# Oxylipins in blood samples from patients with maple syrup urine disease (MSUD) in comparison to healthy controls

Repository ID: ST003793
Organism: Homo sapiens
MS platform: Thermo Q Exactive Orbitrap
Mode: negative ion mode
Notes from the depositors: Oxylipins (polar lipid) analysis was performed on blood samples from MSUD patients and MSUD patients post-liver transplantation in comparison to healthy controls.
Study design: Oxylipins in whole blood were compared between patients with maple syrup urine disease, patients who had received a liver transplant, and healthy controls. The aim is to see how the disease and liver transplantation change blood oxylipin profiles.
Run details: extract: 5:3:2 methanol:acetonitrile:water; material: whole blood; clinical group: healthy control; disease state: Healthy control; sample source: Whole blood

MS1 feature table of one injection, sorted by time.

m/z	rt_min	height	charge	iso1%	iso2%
721.947	0.78	9.1e4	-	-	-
479.092	0.78	7.9e4	-	-	-
404.043	0.79	4.0e5	-	-	-
351.997	0.79	2.5e5	-	-	-
566.051	0.79	2.3e5	-	-	-
636.086	0.79	2.1e5	-	-	-
594.877	0.79	2.1e5	-	-	-
606.075	0.79	2.0e5	-	-	-
709.119	0.79	1.9e5	-	-	-
631.080	0.79	1.8e5	-	-	-
609.954	0.79	1.7e5	-	-	-
390.054	0.79	1.5e5	-	-	-
579.026	0.79	1.2e5	-	-	-
612.999	0.79	1.2e5	-	-	-
436.967	0.79	9.5e4	-	-	-
539.948	0.79	8.4e4	-	-	-
683.991	0.79	1.7e5	-	-	-
427.005	0.79	1.6e5	-	-	-
557.043	0.79	9.4e4	-	-	-
523.999	0.79	6.9e4	-	-	-
122.984	0.80	5.7e4	-	-	-
194.936	0.80	2.2e5	-	-	-
445.006	0.80	2.1e5	-	-	-
194.927	0.80	1.7e5	-	-	-
362.919	0.80	1.5e5	-	-	-
362.929	0.80	1.3e5	-	-	-
216.909	0.80	1.0e5	-	-	-
339.006	0.80	9.8e4	-	-	-
326.979	0.80	8.0e4	-	-	-
474.910	0.80	6.3e4	-	-	-
482.962	0.80	5.5e4	-	-	-
436.954	0.81	1.6e5	-	-	-
232.883	0.81	1.4e5	-	-	-
441.962	0.81	6.0e4	-	-	-
384.901	0.81	5.7e4	-	-	-
171.102	0.81	5.2e4	-	-	-
105.018	0.85	1.5e5	-	-	-
133.049	0.86	3.2e5	-	-	-
120.019	0.86	3.1e5	-	-	-
304.061	0.86	2.4e5	-	-	-
196.061	0.86	2.3e5	-	-	-
378.098	0.86	5.1e5	-	-	-
147.044	0.86	4.7e5	-	-	-
649.101	0.86	4.6e5	1	28	-
129.018	0.86	4.6e5	-	-	-
290.088	0.86	4.5e5	-	-	-
215.067	0.86	4.3e5	-	-	-
652.194	0.86	4.3e5	1	33	-
245.114	0.86	4.2e5	-	-	-
184.061	0.86	3.9e5	-	-	-
420.145	0.86	3.8e5	-	-	-
229.155	0.86	3.7e5	-	-	-
476.135	0.86	3.6e5	-	-	-
293.115	0.86	3.5e5	-	-	-
288.120	0.86	3.5e5	-	-	-
328.059	0.86	3.5e5	-	-	-
185.056	0.86	3.3e5	-	-	-
125.023	0.86	3.3e5	-	-	-
214.072	0.86	3.2e5	-	-	-
404.043	0.86	3.2e5	-	-	-
150.055	0.86	3.2e5	-	-	-
160.061	0.86	3.1e5	-	-	-
261.055	0.86	2.9e5	-	-	-
231.044	0.86	2.9e5	-	-	-
373.210	0.86	2.8e5	-	-	-
272.089	0.86	2.8e5	-	-	-
169.061	0.86	2.8e5	-	-	-
212.056	0.86	2.8e5	-	-	-
390.134	0.86	2.8e5	-	-	-
709.117	0.86	2.7e5	-	-	-
298.070	0.86	2.7e5	-	-	-
157.061	0.86	2.6e5	-	-	-
303.050	0.86	2.6e5	-	-	-
715.801	0.86	2.6e5	-	-	-
392.150	0.86	2.6e5	-	-	-
187.108	0.86	2.5e5	-	-	-
360.088	0.86	2.5e5	-	-	-
340.117	0.86	2.5e5	-	-	-
187.001	0.86	2.5e5	-	-	-
423.153	0.86	2.5e5	-	-	-
163.027	0.86	2.4e5	-	-	-
277.015	0.86	2.3e5	-	-	-
485.135	0.86	2.3e5	-	-	-
142.050	0.86	2.2e5	-	-	-
239.059	0.86	2.2e5	-	-	-
227.103	0.86	2.1e5	-	-	-
161.011	0.86	2.1e5	-	-	-
217.012	0.86	2.1e5	-	-	-
248.023	0.86	2.1e5	-	-	-
144.065	0.86	2.1e5	-	-	-
473.135	0.86	2.0e5	-	-	-
356.112	0.86	2.0e5	-	-	-
279.099	0.86	1.9e5	-	-	-
142.061	0.86	1.9e5	-	-	-
689.996	0.86	1.9e5	-	-	-
168.066	0.86	1.9e5	-	-	-
474.155	0.86	1.9e5	-	-	-
320.063	0.86	1.8e5	-	-	-
122.060	0.86	1.8e5	-	-	-
243.064	0.86	1.7e5	-	-	-
229.058	0.86	1.7e5	-	-	-
116.049	0.86	1.7e5	-	-	-
202.038	0.86	1.6e5	-	-	-
269.115	0.86	1.6e5	-	-	-
478.151	0.86	1.6e5	-	-	-
177.040	0.86	1.5e5	-	-	-
197.068	0.86	1.4e5	-	-	-
529.125	0.86	1.4e5	-	-	-
227.140	0.86	1.4e5	-	-	-
144.029	0.86	1.4e5	-	-	-
199.072	0.86	1.4e5	-	-	-
175.027	0.86	1.3e5	-	-	-
263.008	0.86	1.3e5	-	-	-
226.083	0.86	1.3e5	-	-	-
174.040	0.86	1.2e5	-	-	-
723.979	0.86	1.1e5	-	-	-
157.097	0.86	1.1e5	-	-	-
492.166	0.86	1.1e5	-	-	-
143.034	0.86	1.0e5	-	-	-
304.079	0.86	9.2e4	-	-	-
654.124	0.86	9.0e4	-	-	-
300.005	0.87	4.8e5	-	-	-
259.130	0.87	4.4e5	-	-	-
692.042	0.87	3.3e5	-	-	-
188.001	0.87	2.8e5	-	-	-
162.956	0.87	2.2e5	-	-	-
273.073	0.87	2.1e5	-	-	-
389.061	0.87	2.1e5	-	-	-
198.040	0.87	1.9e5	-	-	-
208.983	0.87	1.9e5	-	-	-
247.093	0.87	1.9e5	-	-	-
222.030	0.87	1.6e5	-	-	-
316.151	0.87	1.5e5	-	-	-
148.979	0.87	1.5e5	-	-	-
242.067	0.87	1.4e5	-	-	-
476.171	0.87	1.4e5	-	-	-
695.087	0.87	1.3e5	-	-	-
101.023	0.87	1.3e5	-	-	-
243.087	0.87	1.2e5	-	-	-
275.054	0.87	1.2e5	-	-	-
362.051	0.87	1.1e5	-	-	-
671.084	0.87	1.0e5	-	-	-
132.029	0.88	4.3e5	-	-	-
108.901	0.88	3.8e5	-	-	-
110.897	0.88	3.1e5	-	-	-
275.018	0.88	3.1e5	-	-	-
166.050	0.88	2.9e5	-	-	-
305.069	0.88	2.7e5	-	-	-
217.029	0.88	2.7e5	-	-	-
194.946	0.88	2.3e5	-	-	-
135.894	0.88	2.0e5	-	-	-
170.892	0.88	1.8e5	-	-	-
187.072	0.88	1.5e5	-	-	-
232.059	0.88	1.3e5	-	-	-
113.023	0.88	1.2e5	-	-	-
127.039	0.88	1.2e5	-	-	-
323.963	0.88	1.1e5	-	-	-
384.996	0.88	4.7e5	-	-	-
124.006	0.88	4.1e5	-	-	-
368.009	0.88	3.8e5	-	-	-
420.973	0.88	2.5e5	-	-	-
348.998	0.88	2.3e5	-	-	-
211.001	0.88	2.3e5	-	-	-
335.048	0.88	2.1e5	-	-	-
351.022	0.88	2.1e5	-	-	-
213.088	0.88	1.6e5	-	-	-
566.051	0.88	1.6e5	-	-	-
131.045	0.88	1.5e5	-	-	-
206.996	0.88	1.5e5	-	-	-
167.833	0.88	1.5e5	-	-	-
588.075	0.88	1.2e5	-	-	-
183.015	0.88	1.2e5	-	-	-
495.042	0.88	1.2e5	-	-	-
636.086	0.88	1.2e5	-	-	-
208.953	0.88	1.1e5	-	-	-
437.930	0.88	1.1e5	-	-	-
389.051	0.89	5.1e5	-	-	-
445.017	0.89	4.9e5	-	-	-
163.839	0.89	4.7e5	-	-	-
340.993	0.89	4.5e5	-	-	-
180.077	0.89	4.2e5	-	-	-
404.998	0.89	3.7e5	-	-	-
151.061	0.89	3.0e5	-	-	-
315.042	0.89	2.6e5	-	-	-
219.088	0.89	2.5e5	-	-	-
356.992	0.89	2.5e5	-	-	-
385.957	0.89	2.0e5	-	-	-
142.040	0.89	1.5e5	-	-	-
176.022	0.89	1.4e5	-	-	-
403.950	0.89	1.4e5	-	-	-
118.050	0.89	1.3e5	-	-	-
453.905	0.89	1.3e5	-	-	-
171.005	0.89	1.3e5	-	-	-
131.000	0.89	1.3e5	-	-	-
606.075	0.89	1.2e5	-	-	-
380.016	0.89	1.1e5	-	-	-
256.015	0.89	1.1e5	-	-	-
406.995	0.89	1.1e5	-	-	-
612.999	0.89	1.1e5	-	-	-
687.034	0.89	1.0e5	-	-	-
172.898	0.89	9.8e4	-	-	-
203.067	0.89	8.8e4	-	-	-
165.836	0.90	4.2e5	-	-	-
354.994	0.90	4.2e5	-	-	-
233.078	0.90	4.1e5	-	-	-
176.935	0.90	3.7e5	-	-	-
504.166	0.90	3.5e5	-	-	-
132.945	0.90	3.4e5	-	-	-
353.995	0.90	2.8e5	-	-	-
170.901	0.90	2.7e5	-	-	-
194.936	0.90	2.1e5	-	-	-
379.972	0.90	2.0e5	-	-	-
156.924	0.90	1.8e5	-	-	-
683.991	0.90	1.6e5	-	-	-
411.044	0.90	1.4e5	-	-	-
232.893	0.90	1.4e5	-	-	-
479.930	0.90	1.3e5	-	-	-
244.085	0.90	1.2e5	-	-	-
390.988	0.90	1.1e5	-	-	-
604.070	0.90	5.1e5	1	21	-
133.039	0.90	4.9e5	-	-	-
155.045	0.90	4.6e5	-	-	-
178.061	0.90	4.6e5	-	-	-
135.055	0.90	4.3e5	-	-	-
367.010	0.90	4.3e5	-	-	-
123.019	0.90	4.2e5	-	-	-
187.062	0.90	4.1e5	-	-	-
205.072	0.90	3.9e5	-	-	-
401.954	0.90	3.8e5	-	-	-
141.029	0.90	3.8e5	-	-	-
126.030	0.90	3.7e5	-	-	-
150.030	0.90	3.7e5	-	-	-
445.006	0.90	3.5e5	-	-	-
216.918	0.90	3.1e5	-	-	-
146.071	0.90	2.8e5	-	-	-
129.029	0.90	2.8e5	-	-	-
371.001	0.90	2.7e5	-	-	-
417.928	0.90	2.7e5	-	-	-
172.027	0.90	2.6e5	-	-	-
216.089	0.90	2.5e5	-	-	-
165.077	0.90	2.5e5	-	-	-
176.046	0.90	2.5e5	-	-	-
196.072	0.90	2.5e5	-	-	-
207.088	0.90	2.5e5	-	-	-
137.045	0.90	2.4e5	-	-	-
190.073	0.90	2.3e5	-	-	-
164.839	0.90	2.3e5	-	-	-
162.841	0.90	2.3e5	-	-	-
194.056	0.90	2.1e5	-	-	-
149.034	0.90	2.0e5	-	-	-
241.012	0.90	2.0e5	-	-	-
168.040	0.90	2.0e5	-	-	-
594.877	0.90	2.0e5	-	-	-
172.062	0.90	1.9e5	-	-	-
175.072	0.90	1.9e5	-	-	-
182.056	0.90	1.9e5	-	-	-
153.029	0.90	1.9e5	-	-	-
190.038	0.90	1.7e5	-	-	-
232.084	0.90	1.7e5	-	-	-
217.072	0.90	1.7e5	-	-	-
436.955	0.90	1.7e5	-	-	-
463.954	0.90	1.7e5	-	-	-
203.057	0.90	1.6e5	-	-	-
135.066	0.90	1.5e5	-	-	-
230.104	0.90	1.5e5	-	-	-
639.131	0.90	1.5e5	-	-	-
162.077	0.90	1.5e5	-	-	-
231.088	0.90	1.5e5	-	-	-
126.018	0.90	1.4e5	-	-	-
209.067	0.90	1.4e5	-	-	-
411.031	0.90	1.4e5	-	-	-
173.056	0.90	1.3e5	-	-	-
204.054	0.90	1.3e5	-	-	-
144.868	0.90	1.3e5	-	-	-
207.014	0.90	1.3e5	-	-	-
174.077	0.90	1.3e5	-	-	-
180.040	0.90	1.3e5	-	-	-
104.024	0.90	1.3e5	-	-	-
246.100	0.90	1.3e5	-	-	-
146.866	0.90	1.3e5	-	-	-
218.068	0.90	1.3e5	-	-	-
188.865	0.90	1.2e5	-	-	-
199.062	0.90	1.2e5	-	-	-
156.056	0.90	1.2e5	-	-	-
688.997	0.90	1.2e5	-	-	-
212.059	0.90	1.1e5	-	-	-
162.030	0.90	1.1e5	-	-	-
234.099	0.90	1.1e5	-	-	-
158.035	0.90	1.1e5	-	-	-
428.027	0.90	1.0e5	-	-	-
402.995	0.90	1.0e5	-	-	-
118.930	0.90	9.9e4	-	-	-
177.859	0.90	9.7e4	-	-	-
118.898	0.90	9.6e4	-	-	-
213.077	0.90	9.6e4	-	-	-
249.099	0.90	9.3e4	-	-	-
178.858	0.90	9.3e4	-	-	-
176.057	0.90	9.1e4	-	-	-
158.071	0.90	9.1e4	-	-	-
147.066	0.91	4.9e5	-	-	-
171.067	0.91	4.6e5	-	-	-
157.051	0.91	4.6e5	-	-	-
114.018	0.91	3.6e5	-	-	-
161.046	0.91	3.6e5	-	-	-
154.918	0.91	3.3e5	-	-	-
195.113	0.91	3.1e5	-	-	-
190.061	0.91	1.8e5	-	-	-
198.078	0.91	1.7e5	-	-	-
167.045	0.91	1.7e5	-	-	-
170.056	0.91	1.7e5	-	-	-
135.019	0.91	1.5e5	-	-	-
232.883	0.91	1.4e5	-	-	-
226.996	0.91	1.3e5	-	-	-
208.072	0.91	1.3e5	-	-	-
235.083	0.91	1.2e5	-	-	-
223.083	0.91	1.2e5	-	-	-
195.088	0.91	1.2e5	-	-	-
201.801	0.91	1.1e5	-	-	-
183.067	0.91	8.1e4	-	-	-
116.034	0.91	2.0e5	-	-	-
162.019	0.91	1.8e5	-	-	-
216.928	0.91	1.8e5	-	-	-
158.924	0.91	1.6e5	-	-	-
156.040	0.91	1.2e5	-	-	-
134.071	0.92	2.2e5	-	-	-
369.983	0.92	1.9e5	-	-	-
189.854	0.92	1.1e5	-	-	-
384.912	0.92	1.0e5	-	-	-
225.061	0.92	8.4e4	-	-	-
363.120	0.92	5.0e5	1	18	-
497.045	0.92	2.0e5	-	-	-
154.897	0.92	1.5e5	-	-	-
406.165	0.92	1.3e5	-	-	-
156.915	0.92	1.3e5	-	-	-
344.012	0.92	1.2e5	-	-	-
283.104	0.92	1.1e5	-	-	-
200.093	0.92	1.1e5	-	-	-
135.044	0.92	1.0e5	-	-	-
138.030	0.93	3.7e5	-	-	-
201.077	0.93	3.1e5	-	-	-
281.106	0.93	2.7e5	-	-	-
291.135	0.93	2.5e5	-	-	-
228.089	0.93	1.6e5	-	-	-
184.072	0.93	1.6e5	-	-	-
137.054	0.93	1.5e5	-	-	-
167.056	0.93	1.5e5	-	-	-
188.856	0.93	1.4e5	-	-	-
115.013	0.93	1.3e5	-	-	-
220.084	0.93	1.2e5	-	-	-
133.059	0.93	1.2e5	-	-	-
206.068	0.93	9.8e4	-	-	-
131.035	0.94	5.1e5	-	-	-
193.072	0.94	4.0e5	-	-	-
146.035	0.94	3.7e5	-	-	-
202.073	0.94	3.4e5	-	-	-
116.024	0.94	3.3e5	-	-	-
144.056	0.94	3.3e5	-	-	-
112.039	0.94	3.1e5	-	-	-
191.057	0.94	3.1e5	-	-	-
192.077	0.94	3.0e5	-	-	-
174.066	0.94	2.7e5	-	-	-
110.023	0.94	2.6e5	-	-	-
173.046	0.94	2.4e5	-	-	-
127.014	0.94	1.7e5	-	-	-
172.051	0.94	1.4e5	-	-	-
204.089	0.94	1.4e5	-	-	-
221.068	0.94	1.1e5	-	-	-
218.104	0.94	1.1e5	-	-	-
194.927	0.95	2.3e5	-	-	-
140.034	0.95	8.3e4	-	-	-
266.956	0.95	5.0e5	-	-	-
427.026	0.95	3.8e5	-	-	-
196.894	0.95	1.5e5	-	-	-
318.512	0.95	1.4e5	-	-	-
612.999	0.95	1.2e5	-	-	-
259.120	0.95	1.0e5	-	-	-
228.099	0.95	7.6e4	-	-	-
153.039	0.96	1.1e5	-	-	-
136.963	0.96	1.4e5	-	-	-
347.059	0.96	8.0e4	-	-	-
390.988	0.97	1.1e5	-	-	-
369.022	0.97	4.3e5	-	-	-
216.909	0.97	2.4e5	-	-	-
362.920	0.97	2.3e5	-	-	-
353.840	0.97	1.0e5	-	-	-
243.125	0.97	7.9e4	-	-	-
226.927	0.98	1.5e5	-	-	-
441.962	0.98	1.5e5	-	-	-
245.104	0.98	1.5e5	-	-	-
429.011	0.98	1.3e5	-	-	-
168.066	0.98	9.4e4	-	-	-
189.863	0.98	8.1e4	-	-	-
609.954	0.99	2.8e5	-	-	-
243.171	0.99	1.6e5	-	-	-
141.055	0.99	7.3e4	-	-	-
579.027	0.99	1.8e5	-	-	-
329.030	0.99	1.7e5	-	-	-
344.012	0.99	1.1e5	-	-	-
631.937	0.99	9.6e4	-	-	-
208.953	0.99	8.7e4	-	-	-
